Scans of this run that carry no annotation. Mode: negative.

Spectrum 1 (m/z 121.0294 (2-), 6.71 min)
68.209 (1%)
72.535 (1%)
76.970 (8%)
79.579 (1%)
92.904 (1%)
93.034 (2%)
99.355 (1%)
101.490 (1%)
121.029 (100%)
131.583 (2%)
132.495 (1%)
133.693 (1%)
135.116 (1%)
136.240 (1%)

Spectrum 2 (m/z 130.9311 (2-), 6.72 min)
59.013 (2%)
62.484 (2%)
69.520 (2%)
85.029 (3%)
85.066 (14%)
85.837 (2%)
87.045 (44%)
94.666 (2%)
95.050 (2%)
113.061 (15%)
127.827 (2%)
129.055 (4%)
130.931 (100%)
134.797 (2%)

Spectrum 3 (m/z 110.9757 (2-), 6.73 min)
79.957 (8%)
80.965 (2%)
95.952 (2%)
110.976 (100%)

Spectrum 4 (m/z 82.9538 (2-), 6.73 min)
66.959 (4%)
82.954 (100%)

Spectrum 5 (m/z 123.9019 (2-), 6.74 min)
79.957 (4%)
80.956 (1%)
94.981 (1%)
95.980 (1%)
95.984 (2%)
123.902 (100%)

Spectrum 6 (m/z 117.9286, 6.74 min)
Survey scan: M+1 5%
100.926 (10%)
117.929 (100%)

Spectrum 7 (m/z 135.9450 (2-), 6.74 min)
80.965 (6%)
82.961 (2%)
105.960 (2%)
109.942 (74%)
135.945 (100%)

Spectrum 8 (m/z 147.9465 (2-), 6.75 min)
103.957 (100%)
147.947 (6%)

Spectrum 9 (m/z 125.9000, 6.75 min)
56.980 (1%)
57.975 (1%)
125.900 (100%)

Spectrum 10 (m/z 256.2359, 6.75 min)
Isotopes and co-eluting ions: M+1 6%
77.081 (1%)
89.952 (1%)
240.793 (1%)
249.999 (1%)
256.236 (100%)

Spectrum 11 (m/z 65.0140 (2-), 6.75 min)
64.006 (5%)
65.014 (100%)

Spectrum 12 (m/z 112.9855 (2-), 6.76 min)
68.995 (100%)
81.953 (2%)
95.952 (4%)

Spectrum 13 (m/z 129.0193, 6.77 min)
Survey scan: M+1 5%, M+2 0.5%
85.029 (100%)
129.019 (10%)

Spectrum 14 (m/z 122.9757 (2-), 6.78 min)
64.970 (2%)
79.957 (51%)
94.981 (50%)
122.976 (100%)

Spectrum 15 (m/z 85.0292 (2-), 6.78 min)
68.956 (4%)
85.029 (100%)

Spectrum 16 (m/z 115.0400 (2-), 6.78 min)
69.034 (2%)
71.050 (100%)
97.029 (11%)
97.931 (5%)
115.040 (58%)

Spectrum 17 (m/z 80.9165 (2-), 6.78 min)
80.917 (100%)
80.965 (1%)

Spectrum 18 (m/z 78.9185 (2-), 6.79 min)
63.962 (1%)
78.919 (100%)

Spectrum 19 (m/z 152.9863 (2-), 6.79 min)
76.970 (12%)
79.957 (32%)
120.960 (100%)
152.986 (81%)

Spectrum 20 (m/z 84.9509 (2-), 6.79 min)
68.956 (3%)
84.951 (100%)

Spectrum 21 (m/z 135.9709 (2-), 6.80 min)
80.965 (8%)
109.942 (85%)
135.971 (100%)

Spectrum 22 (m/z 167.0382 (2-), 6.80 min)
67.054 (1%)
78.918 (2%)
79.957 (20%)
80.965 (3%)
88.426 (1%)
108.996 (8%)
116.567 (1%)
118.796 (1%)
121.486 (1%)
126.629 (1%)
130.063 (1%)
167.038 (100%)
174.133 (1%)
182.672 (1%)

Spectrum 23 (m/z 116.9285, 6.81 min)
99.926 (11%)
116.929 (100%)

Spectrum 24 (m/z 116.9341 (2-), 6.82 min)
99.926 (100%)

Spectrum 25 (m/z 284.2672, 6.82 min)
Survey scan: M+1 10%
78.111 (1%)
103.940 (1%)
154.996 (1%)
284.268 (100%)

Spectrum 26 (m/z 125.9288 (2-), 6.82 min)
125.900 (100%)
125.929 (32%)

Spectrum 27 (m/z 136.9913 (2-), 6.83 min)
59.013 (2%)
63.804 (2%)
64.970 (9%)
70.782 (2%)
73.029 (3%)
74.283 (2%)
79.957 (37%)
80.293 (2%)
86.525 (2%)
86.615 (2%)
93.034 (38%)
118.062 (2%)
118.631 (2%)
136.991 (100%)

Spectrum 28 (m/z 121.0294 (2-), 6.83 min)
55.553 (1%)
55.757 (1%)
66.196 (2%)
71.363 (2%)
76.970 (11%)
80.985 (2%)
91.065 (1%)
91.823 (1%)
96.619 (2%)
105.383 (1%)
105.782 (1%)
117.378 (2%)
121.029 (100%)
125.225 (2%)

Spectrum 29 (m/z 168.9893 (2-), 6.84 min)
53.839 (3%)
60.443 (3%)
73.541 (3%)
74.341 (4%)
74.932 (4%)
78.873 (4%)
80.916 (7%)
98.127 (4%)
109.617 (4%)
118.176 (4%)
127.110 (4%)
138.716 (4%)
150.110 (4%)
168.989 (100%)

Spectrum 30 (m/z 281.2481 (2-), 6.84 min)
85.029 (6%)
95.380 (1%)
96.032 (1%)
99.219 (1%)
126.016 (1%)
129.019 (8%)
181.276 (1%)
186.869 (1%)
201.895 (1%)
203.072 (1%)
210.629 (1%)
243.431 (1%)
281.249 (100%)
289.860 (1%)

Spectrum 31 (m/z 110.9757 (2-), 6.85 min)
79.957 (9%)
80.965 (1%)
95.952 (3%)
98.288 (1%)
110.976 (100%)

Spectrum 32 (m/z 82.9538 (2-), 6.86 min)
66.959 (4%)
82.954 (100%)

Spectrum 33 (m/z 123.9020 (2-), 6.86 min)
79.957 (3%)
80.956 (1%)
94.981 (2%)
95.980 (1%)
95.984 (2%)
123.902 (100%)

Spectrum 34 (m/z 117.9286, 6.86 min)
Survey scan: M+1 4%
100.926 (9%)
117.929 (100%)

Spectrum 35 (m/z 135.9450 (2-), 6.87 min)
80.965 (6%)
105.960 (2%)
109.942 (94%)
135.945 (100%)

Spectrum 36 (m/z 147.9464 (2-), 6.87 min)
103.957 (100%)
147.947 (6%)

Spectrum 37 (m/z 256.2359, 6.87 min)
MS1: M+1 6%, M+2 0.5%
50.043 (1%)
55.921 (1%)
157.164 (1%)
183.197 (1%)
184.187 (1%)
189.048 (1%)
194.957 (1%)
234.297 (1%)
242.974 (1%)
256.236 (100%)

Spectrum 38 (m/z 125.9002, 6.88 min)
56.980 (1%)
96.037 (1%)
125.900 (100%)

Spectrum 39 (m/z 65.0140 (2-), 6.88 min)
64.006 (3%)
65.014 (100%)

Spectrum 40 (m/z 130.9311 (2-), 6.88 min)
58.874 (2%)
73.029 (2%)
75.916 (2%)
85.029 (3%)
85.066 (12%)
87.045 (38%)
97.986 (2%)
100.354 (2%)
100.717 (2%)
102.637 (2%)
107.507 (2%)
108.652 (2%)
113.061 (4%)
130.931 (100%)

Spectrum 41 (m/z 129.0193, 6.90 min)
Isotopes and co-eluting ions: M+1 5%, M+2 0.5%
85.029 (100%)
129.019 (11%)

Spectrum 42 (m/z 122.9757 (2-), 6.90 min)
64.970 (3%)
79.957 (54%)
94.981 (49%)
122.976 (100%)

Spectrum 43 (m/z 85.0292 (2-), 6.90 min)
68.956 (6%)
85.029 (100%)

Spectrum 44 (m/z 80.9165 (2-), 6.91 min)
80.917 (100%)
80.965 (1%)

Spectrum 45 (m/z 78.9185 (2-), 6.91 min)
63.962 (1%)
78.919 (100%)

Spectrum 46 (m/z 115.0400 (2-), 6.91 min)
71.013 (3%)
71.050 (100%)
97.029 (16%)
97.931 (8%)
115.040 (66%)

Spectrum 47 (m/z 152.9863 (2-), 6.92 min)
76.970 (13%)
79.957 (29%)
120.960 (100%)
152.986 (76%)

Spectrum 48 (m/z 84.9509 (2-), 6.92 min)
68.956 (3%)
84.951 (100%)

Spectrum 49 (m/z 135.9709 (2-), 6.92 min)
80.965 (5%)
105.961 (2%)
109.942 (79%)
135.971 (100%)

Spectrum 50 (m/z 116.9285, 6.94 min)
99.926 (11%)
116.929 (100%)

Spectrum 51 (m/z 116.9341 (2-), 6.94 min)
99.926 (100%)

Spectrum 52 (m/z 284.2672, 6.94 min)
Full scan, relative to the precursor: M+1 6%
284.268 (100%)

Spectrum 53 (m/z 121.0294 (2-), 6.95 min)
71.130 (1%)
76.203 (1%)
76.970 (8%)
77.430 (1%)
77.519 (1%)
80.351 (1%)
80.747 (1%)
82.868 (1%)
87.078 (1%)
93.034 (2%)
99.200 (1%)
121.029 (100%)
124.777 (1%)
128.797 (1%)

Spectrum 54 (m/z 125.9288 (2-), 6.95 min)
56.980 (2%)
57.975 (2%)
125.929 (100%)

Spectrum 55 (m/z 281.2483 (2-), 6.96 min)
58.378 (1%)
78.186 (1%)
85.029 (5%)
86.761 (1%)
96.960 (2%)
116.026 (1%)
129.019 (7%)
130.661 (1%)
145.149 (1%)
201.004 (1%)
205.917 (1%)
245.382 (1%)
264.818 (1%)
281.248 (100%)

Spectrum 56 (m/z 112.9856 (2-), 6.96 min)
68.995 (100%)
81.953 (3%)
95.952 (2%)
132.555 (2%)

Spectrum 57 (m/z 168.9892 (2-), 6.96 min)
71.719 (3%)
103.989 (3%)
109.590 (3%)
125.061 (3%)
125.932 (3%)
142.911 (4%)
147.060 (4%)
148.203 (4%)
155.426 (3%)
166.147 (3%)
168.989 (100%)
180.248 (3%)
183.371 (4%)
185.088 (4%)

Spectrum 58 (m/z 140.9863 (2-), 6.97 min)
59.013 (100%)
96.960 (12%)
122.976 (13%)
140.986 (59%)

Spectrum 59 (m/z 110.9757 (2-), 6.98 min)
79.957 (9%)
80.965 (1%)
95.952 (3%)
98.292 (1%)
110.976 (100%)

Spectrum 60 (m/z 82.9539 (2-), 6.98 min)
66.959 (3%)
82.954 (100%)

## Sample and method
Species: Mus musculus
Instrument: Thermo Exactive Plus Orbitrap
Method: HILIC, negative mode
Genotype: wild type
Treatment: cystine starvation plus LPS
Time: 9 h
Material: bone marrow-derived macrophages
This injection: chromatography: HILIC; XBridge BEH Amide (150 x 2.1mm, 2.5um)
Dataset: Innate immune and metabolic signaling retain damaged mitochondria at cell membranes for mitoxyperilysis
